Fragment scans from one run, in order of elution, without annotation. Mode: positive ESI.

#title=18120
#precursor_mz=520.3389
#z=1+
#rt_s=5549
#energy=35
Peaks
184.018 = 284,
502.431 = 620,
503.456 = 1000
END

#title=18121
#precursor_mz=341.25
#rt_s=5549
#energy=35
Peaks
143.063 = 46,
154.811 = 41,
168.976 = 37,
211.154 = 80,
305.274 = 35,
323.322 = 1000
END

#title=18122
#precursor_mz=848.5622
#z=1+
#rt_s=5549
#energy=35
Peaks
352.982 = 320,
479.207 = 227,
691.327 = 849,
699.241 = 209,
730.875 = 587,
753.520 = 1000,
776.189 = 531,
795.593 = 505,
813.499 = 407,
831.451 = 694
END

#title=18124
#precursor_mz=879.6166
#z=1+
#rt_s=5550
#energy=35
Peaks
422.316 = 86,
440.308 = 1000,
500.510 = 38,
574.250 = 41,
778.390 = 48,
786.596 = 73,
817.471 = 69,
818.564 = 37
END

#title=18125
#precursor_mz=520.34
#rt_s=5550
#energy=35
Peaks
183.991 = 51,
502.532 = 1000
END

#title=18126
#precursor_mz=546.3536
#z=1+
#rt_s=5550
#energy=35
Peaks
184.088 = 983,
185.135 = 56,
358.898 = 65,
431.469 = 39,
436.513 = 110,
445.965 = 55,
496.816 = 50,
527.416 = 90,
528.450 = 1000,
529.127 = 35
END

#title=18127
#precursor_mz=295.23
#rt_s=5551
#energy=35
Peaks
241.217 = 32,
259.228 = 34,
277.176 = 1000
END

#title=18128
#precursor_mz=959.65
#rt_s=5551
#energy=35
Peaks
520.738 = 501,
677.031 = 169,
698.577 = 654,
842.615 = 441,
897.486 = 508,
898.702 = 1000,
900.036 = 330,
913.796 = 355,
924.104 = 345,
941.415 = 512
END

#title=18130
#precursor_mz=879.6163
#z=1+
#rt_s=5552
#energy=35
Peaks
333.192 = 52,
440.267 = 1000,
441.452 = 637,
488.342 = 95,
585.655 = 118,
777.684 = 54,
791.270 = 150,
794.869 = 188,
825.555 = 43,
862.466 = 217
END

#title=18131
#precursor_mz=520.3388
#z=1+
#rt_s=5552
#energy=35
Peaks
183.980 = 137,
502.560 = 1000
END

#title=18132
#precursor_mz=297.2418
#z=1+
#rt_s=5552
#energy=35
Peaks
262.224 = 58,
280.330 = 1000
END

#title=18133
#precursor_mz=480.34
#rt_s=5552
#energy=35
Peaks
239.251 = 224,
299.165 = 51,
339.415 = 893,
390.253 = 106,
420.484 = 90,
434.088 = 369,
437.070 = 110,
445.133 = 141,
449.833 = 182,
462.356 = 1000
END

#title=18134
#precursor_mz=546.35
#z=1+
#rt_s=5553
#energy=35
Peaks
183.998 = 554,
218.000 = 33,
411.756 = 48,
419.459 = 90,
517.157 = 41,
528.361 = 1000
END

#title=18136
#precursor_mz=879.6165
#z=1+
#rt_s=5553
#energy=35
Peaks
388.366 = 102,
397.394 = 267,
398.121 = 166,
440.475 = 1000,
577.310 = 89,
740.283 = 303,
746.641 = 74,
845.169 = 117,
846.750 = 100,
862.753 = 200
END

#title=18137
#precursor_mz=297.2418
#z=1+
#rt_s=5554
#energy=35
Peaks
280.193 = 1000
END

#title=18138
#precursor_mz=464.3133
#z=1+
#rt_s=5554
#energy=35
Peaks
310.330 = 260,
446.342 = 1000
END

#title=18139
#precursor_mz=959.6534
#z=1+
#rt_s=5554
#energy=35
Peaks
500.273 = 132,
583.833 = 215,
643.477 = 1000,
673.563 = 288,
699.378 = 410,
898.156 = 469,
916.246 = 290,
941.176 = 815,
941.906 = 708
END

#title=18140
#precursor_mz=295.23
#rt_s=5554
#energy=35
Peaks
259.032 = 63,
269.283 = 45,
277.193 = 1000
END

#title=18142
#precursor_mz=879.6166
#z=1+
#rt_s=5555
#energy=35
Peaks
397.365 = 225,
440.294 = 1000,
441.501 = 181,
736.699 = 381,
794.772 = 153
END

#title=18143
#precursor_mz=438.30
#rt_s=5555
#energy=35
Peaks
266.314 = 60,
420.311 = 1000
END

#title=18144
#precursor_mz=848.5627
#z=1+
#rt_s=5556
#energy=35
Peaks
499.309 = 69,
690.120 = 159,
708.658 = 97,
730.724 = 127,
812.608 = 212,
829.397 = 294,
830.593 = 1000,
831.413 = 181
END

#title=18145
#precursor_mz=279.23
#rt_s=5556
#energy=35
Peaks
147.149 = 58,
155.082 = 69,
163.047 = 125,
165.115 = 177,
195.035 = 64,
209.220 = 74,
221.222 = 225,
233.190 = 157,
243.266 = 297,
261.259 = 1000
END

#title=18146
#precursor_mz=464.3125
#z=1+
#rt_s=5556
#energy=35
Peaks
310.367 = 281,
446.305 = 1000
END

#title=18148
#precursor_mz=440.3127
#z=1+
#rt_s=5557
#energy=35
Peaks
397.158 = 344,
422.191 = 1000
END

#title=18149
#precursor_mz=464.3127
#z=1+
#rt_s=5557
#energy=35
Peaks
310.376 = 339,
446.341 = 1000
END

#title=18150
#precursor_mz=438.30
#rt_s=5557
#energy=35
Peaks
266.314 = 31,
420.413 = 1000
END

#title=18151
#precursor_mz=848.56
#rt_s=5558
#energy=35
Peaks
408.085 = 99,
581.340 = 95,
684.566 = 92,
690.602 = 479,
699.341 = 148,
760.674 = 140,
794.445 = 198,
812.671 = 401,
830.248 = 1000,
831.223 = 343
END

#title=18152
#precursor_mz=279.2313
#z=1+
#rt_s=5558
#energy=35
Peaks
135.044 = 68,
154.955 = 94,
163.166 = 110,
165.061 = 155,
173.038 = 59,
180.937 = 79,
221.219 = 198,
233.106 = 112,
243.277 = 421,
261.257 = 1000
END

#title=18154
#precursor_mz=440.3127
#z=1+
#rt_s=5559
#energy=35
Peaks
379.366 = 44,
396.687 = 47,
397.295 = 402,
422.172 = 1000
END

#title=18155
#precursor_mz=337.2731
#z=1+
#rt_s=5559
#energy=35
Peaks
163.026 = 57,
165.050 = 50,
177.130 = 48,
187.162 = 36,
243.186 = 313,
245.237 = 79,
261.255 = 1000,
263.191 = 200,
279.305 = 307,
319.362 = 411
END

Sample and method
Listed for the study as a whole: food metagenome, blank sample
Mass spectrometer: LTQ-FT (Thermo Fisher Scientific)
This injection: organism: food metagenome; food: Pork hum
Dataset: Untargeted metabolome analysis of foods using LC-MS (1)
